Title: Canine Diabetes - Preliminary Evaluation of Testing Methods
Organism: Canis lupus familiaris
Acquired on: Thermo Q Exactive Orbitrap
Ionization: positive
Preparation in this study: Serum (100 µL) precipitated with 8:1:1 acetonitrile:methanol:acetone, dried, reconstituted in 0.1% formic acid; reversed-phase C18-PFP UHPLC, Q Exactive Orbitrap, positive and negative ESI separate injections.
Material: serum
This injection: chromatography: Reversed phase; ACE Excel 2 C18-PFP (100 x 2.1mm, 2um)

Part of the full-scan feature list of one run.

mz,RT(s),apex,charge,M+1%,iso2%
279.191,57,1.2e6,1,15,-
210.060,57,4.9e5,-,-,-
168.032,57,5.4e5,-,-,-
166.026,57,5.4e5,-,-,-
115.039,57,2.7e5,-,-,-
84.960,57,8.5e5,-,-,-
89.034,57,2.4e5,-,-,-
126.022,57,2.3e5,-,-,-
156.033,57,2.3e5,-,-,-
252.021,57,2.3e5,-,-,-
234.010,57,2.2e5,-,-,-
162.997,57,2.0e5,-,-,-
138.022,57,1.0e6,-,-,-
218.045,57,8.1e5,-,-,-
127.050,57,4.6e5,-,-,-
125.041,57,3.3e5,-,-,-
157.097,57,2.5e5,-,-,-
116.036,57,2.2e5,-,-,-
70.065,57,8.3e5,-,-,-
132.066,57,6.4e5,-,-,-
370.163,57,5.9e5,1,18,-
349.207,57,2.9e5,-,-,-
186.980,57,2.6e5,-,-,-
129.102,58,9.7e5,-,-,-
218.113,58,4.3e5,-,-,-
136.549,58,3.8e5,-,-,-
120.023,58,3.7e5,-,-,-
259.059,58,3.3e5,-,-,-
114.055,58,2.7e5,-,-,-
127.544,58,2.2e5,-,-,-
104.034,58,1.8e5,-,-,-
153.021,58,1.8e5,-,-,-
184.985,58,6.1e5,-,-,-
115.075,58,4.3e5,-,-,-
130.008,58,3.0e5,-,-,-
180.989,58,1.8e5,-,-,-
184.071,58,5.2e5,-,-,-
158.003,58,4.5e5,-,-,-
143.081,58,4.1e5,-,-,-
128.019,58,4.0e5,-,-,-
